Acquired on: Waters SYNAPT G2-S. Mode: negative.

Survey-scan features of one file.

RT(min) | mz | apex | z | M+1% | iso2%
9.99 | 840.693 | 2.4e2 | - | - | -
9.99 | 146.923 | 2.3e2 | - | - | -
9.99 | 824.721 | 2.2e2 | - | - | -
9.99 | 484.792 | 2.0e2 | - | - | -
9.99 | 307.821 | 1.8e2 | - | - | -
9.99 | 846.645 | 1.7e2 | - | - | -
10.05 | 431.190 | 1.4e3 | - | - | -
10.05 | 306.822 | 7.6e2 | - | - | -
10.05 | 720.776 | 5.5e2 | - | - | -
10.05 | 568.834 | 4.9e2 | - | - | -
10.05 | 578.780 | 4.6e2 | - | - | -
10.05 | 433.188 | 3.7e2 | - | - | -
10.05 | 510.790 | 3.4e2 | - | - | -
10.05 | 272.882 | 3.0e2 | - | - | -
10.05 | 820.723 | 2.8e2 | - | - | -
10.05 | 814.695 | 2.8e2 | - | - | -
10.05 | 198.865 | 2.5e2 | - | - | -
10.05 | 448.837 | 2.2e2 | - | - | -
10.05 | 254.904 | 2.1e2 | - | - | -
10.05 | 804.655 | 2.0e2 | - | - | -
10.05 | 254.808 | 1.7e2 | - | - | -
10.11 | 662.824 | 4.0e2 | - | - | -
10.11 | 662.740 | 3.5e2 | - | - | -
10.11 | 584.794 | 3.2e2 | - | - | -
10.11 | 228.902 | 3.1e2 | - | - | -
10.11 | 250.143 | 3.1e2 | - | - | -
10.11 | 225.955 | 2.9e2 | - | - | -
10.11 | 324.889 | 2.6e2 | - | - | -
10.11 | 798.796 | 2.5e2 | - | - | -
10.11 | 492.814 | 1.5e2 | - | - | -
10.19 | 104.954 | 6.6e2 | - | - | -
10.19 | 102.932 | 6.5e2 | - | - | -
10.19 | 201.858 | 4.8e2 | - | - | -
10.19 | 118.933 | 3.6e2 | - | - | -
10.19 | 184.864 | 2.5e2 | - | - | -
10.19 | 686.747 | 2.0e2 | - | - | -
10.19 | 202.881 | 1.7e2 | - | - | -
10.24 | 381.172 | 1.7e3 | - | - | -
10.24 | 341.195 | 5.3e2 | - | - | -
10.24 | 244.976 | 4.5e2 | - | - | -
10.24 | 312.833 | 3.0e2 | - | - | -
10.24 | 309.175 | 2.3e2 | - | - | -
10.32 | 622.839 | 2.6e2 | - | - | -
10.32 | 444.889 | 2.1e2 | - | - | -
10.32 | 333.924 | 2.0e2 | - | - | -
10.38 | 200.858 | 1.4e3 | - | - | -
10.38 | 500.835 | 4.0e2 | - | - | -
10.38 | 602.780 | 3.3e2 | - | - | -
10.38 | 476.837 | 2.7e2 | - | - | -
10.38 | 782.741 | 2.5e2 | - | - | -
10.38 | 816.694 | 2.2e2 | - | - | -
10.46 | 536.881 | 1.6e3 | - | - | -
10.46 | 307.194 | 9.0e2 | 1 | 23 | -
10.46 | 636.809 | 7.1e2 | - | - | -
10.46 | 407.185 | 5.7e2 | - | - | -
10.46 | 212.910 | 5.4e2 | - | - | -
10.46 | 754.731 | 3.1e2 | - | - | -
10.46 | 774.792 | 2.8e2 | - | - | -
10.46 | 392.874 | 2.4e2 | - | - | -
10.46 | 720.785 | 2.4e2 | - | - | -
10.46 | 307.156 | 2.0e2 | - | - | -
10.46 | 646.853 | 1.9e2 | - | - | -
10.46 | 408.849 | 1.8e2 | - | - | -
10.52 | 280.896 | 3.4e2 | - | - | -
10.52 | 432.864 | 2.9e2 | - | - | -
10.52 | 586.798 | 2.6e2 | - | - | -
10.52 | 578.773 | 2.3e2 | - | - | -
10.52 | 318.948 | 2.1e2 | - | - | -
10.52 | 298.887 | 2.1e2 | - | - | -
10.52 | 328.810 | 1.8e2 | - | - | -
10.52 | 826.806 | 1.6e2 | - | - | -
10.52 | 732.731 | 1.6e2 | - | - | -
10.57 | 772.784 | 6.4e2 | - | - | -
10.57 | 128.928 | 4.6e2 | - | - | -
10.57 | 236.960 | 3.0e2 | - | - | -
10.57 | 469.898 | 2.3e2 | - | - | -
10.57 | 328.903 | 2.3e2 | - | - | -
10.57 | 197.992 | 2.2e2 | - | - | -
10.57 | 630.786 | 2.2e2 | - | - | -
10.65 | 778.730 | 4.8e2 | - | - | -
10.65 | 730.818 | 3.1e2 | - | - | -
10.65 | 600.780 | 3.1e2 | - | - | -
10.65 | 538.882 | 2.6e2 | - | - | -
10.71 | 544.822 | 4.2e2 | - | - | -
10.71 | 714.752 | 3.9e2 | - | - | -
10.71 | 167.033 | 1.7e2 | - | - | -
10.79 | 337.204 | 9.6e2 | 1 | 33 | -
10.79 | 101.934 | 8.7e2 | - | - | -
10.79 | 141.923 | 4.5e2 | - | - | -
10.79 | 121.030 | 3.4e2 | - | - | -
10.79 | 225.956 | 2.9e2 | - | - | -
10.79 | 668.772 | 2.5e2 | - | - | -
10.79 | 128.035 | 2.3e2 | - | - | -
10.79 | 780.741 | 2.0e2 | - | - | -
10.79 | 233.971 | 1.9e2 | - | - | -
10.79 | 197.963 | 1.9e2 | - | - | -
10.79 | 824.728 | 1.7e2 | - | - | -
10.85 | 569.840 | 1.3e2 | - | - | -
10.93 | 688.828 | 7.0e2 | - | - | -
10.93 | 334.918 | 3.5e2 | - | - | -
10.93 | 146.922 | 2.4e2 | - | - | -
10.93 | 353.200 | 2.1e2 | - | - | -
10.93 | 618.754 | 2.0e2 | - | - | -
10.98 | 830.754 | 4.8e2 | - | - | -
10.98 | 280.901 | 3.8e2 | - | - | -
10.98 | 748.786 | 3.3e2 | - | - | -
10.98 | 453.925 | 2.6e2 | - | - | -
10.98 | 705.807 | 1.7e2 | - | - | -
10.98 | 835.753 | 1.4e2 | - | - | -
10.98 | 396.890 | 1.2e2 | - | - | -
11.04 | 297.152 | 2.1e3 | - | - | -
11.04 | 333.134 | 7.1e2 | - | - | -
11.04 | 239.067 | 2.7e2 | - | - | -
11.04 | 181.977 | 2.4e2 | - | - | -
11.04 | 191.019 | 2.2e2 | - | - | -
11.04 | 278.969 | 2.0e2 | - | - | -
11.04 | 299.148 | 1.4e2 | - | - | -
11.12 | 594.839 | 5.6e2 | - | - | -
11.12 | 258.917 | 2.0e2 | - | - | -
11.12 | 386.932 | 1.7e2 | - | - | -
11.12 | 789.765 | 1.7e2 | - | - | -
11.12 | 578.867 | 1.6e2 | - | - | -
11.12 | 798.701 | 1.6e2 | - | - | -
11.18 | 820.713 | 3.4e2 | - | - | -
11.18 | 736.760 | 2.7e2 | - | - | -
11.18 | 183.014 | 2.6e2 | - | - | -
11.18 | 401.912 | 2.6e2 | - | - | -
11.18 | 834.756 | 2.1e2 | - | - | -
11.18 | 224.998 | 1.8e2 | - | - | -
11.18 | 686.746 | 1.8e2 | - | - | -
11.18 | 532.799 | 1.8e2 | - | - | -
11.18 | 534.793 | 1.1e2 | - | - | -
11.26 | 824.798 | 4.7e2 | - | - | -
11.26 | 432.853 | 3.8e2 | - | - | -
11.26 | 696.770 | 3.1e2 | - | - | -
11.26 | 836.687 | 2.0e2 | - | - | -
11.26 | 553.861 | 1.5e2 | - | - | -
11.31 | 814.768 | 4.1e2 | - | - | -
11.31 | 662.830 | 3.5e2 | - | - | -
11.31 | 385.938 | 2.6e2 | - | - | -
11.31 | 478.847 | 1.5e2 | - | - | -
11.39 | 298.156 | 5.5e2 | - | - | -
11.39 | 610.815 | 5.4e2 | - | - | -
11.39 | 774.795 | 3.4e2 | - | - | -
11.39 | 812.763 | 1.5e2 | - | - | -
11.39 | 722.784 | 1.2e2 | - | - | -
11.39 | 198.863 | 1.2e2 | - | - | -
11.45 | 846.725 | 3.0e2 | - | - | -
11.45 | 849.720 | 2.4e2 | - | - | -
11.45 | 380.850 | 2.4e2 | - | - | -
11.45 | 806.746 | 2.0e2 | - | - | -
11.45 | 265.951 | 1.7e2 | - | - | -
11.45 | 263.961 | 1.6e2 | - | - | -
11.51 | 520.910 | 9.5e2 | - | - | -
11.51 | 688.832 | 8.6e2 | - | - | -
11.51 | 128.035 | 3.0e2 | - | - | -
11.51 | 794.707 | 2.9e2 | - | - | -
11.51 | 832.735 | 2.1e2 | - | - | -
11.51 | 386.938 | 2.0e2 | - | - | -
11.51 | 459.869 | 1.3e2 | - | - | -
11.58 | 788.774 | 5.1e2 | - | - | -
11.58 | 134.061 | 5.0e2 | - | - | -
11.58 | 271.064 | 4.2e2 | - | - | -
11.58 | 712.750 | 3.2e2 | - | - | -
11.58 | 621.847 | 2.8e2 | - | - | -
11.58 | 448.837 | 1.6e2 | - | - | -
11.58 | 327.126 | 1.5e2 | - | - | -
11.64 | 220.955 | 3.5e2 | - | - | -
11.64 | 470.901 | 2.1e2 | - | - | -
11.72 | 233.972 | 2.5e2 | - | - | -
11.72 | 135.972 | 2.1e2 | - | - | -
11.78 | 830.745 | 5.1e2 | - | - | -
11.78 | 292.985 | 3.9e2 | - | - | -
11.78 | 706.802 | 3.7e2 | - | - | -
11.78 | 434.853 | 1.7e2 | - | - | -
11.78 | 553.859 | 1.6e2 | - | - | -
11.86 | 145.924 | 4.7e2 | - | - | -
11.86 | 516.817 | 4.1e2 | - | - | -
11.86 | 816.772 | 2.5e2 | - | - | -
11.86 | 307.192 | 2.2e2 | - | - | -
11.86 | 805.745 | 2.0e2 | - | - | -
11.86 | 790.772 | 1.9e2 | - | - | -
11.86 | 365.138 | 1.9e2 | - | - | -
11.91 | 772.788 | 9.5e2 | - | - | -
11.91 | 340.202 | 5.5e2 | - | - | -
11.91 | 748.775 | 2.5e2 | - | - | -
11.91 | 730.817 | 2.2e2 | - | - | -
11.91 | 768.706 | 1.9e2 | - | - | -
11.91 | 341.194 | 1.7e2 | - | - | -
11.91 | 168.028 | 1.5e2 | - | - | -
11.97 | 720.768 | 4.8e2 | - | - | -
11.97 | 298.155 | 3.7e2 | - | - | -
11.97 | 196.025 | 3.6e2 | - | - | -
11.97 | 334.918 | 2.6e2 | - | - | -
12.05 | 209.080 | 4.5e2 | - | - | -
12.05 | 588.901 | 3.6e2 | - | - | -
12.05 | 554.847 | 2.4e2 | - | - | -
12.05 | 752.717 | 2.1e2 | - | - | -
12.05 | 318.950 | 2.0e2 | - | - | -
12.05 | 407.185 | 2.0e2 | - | - | -
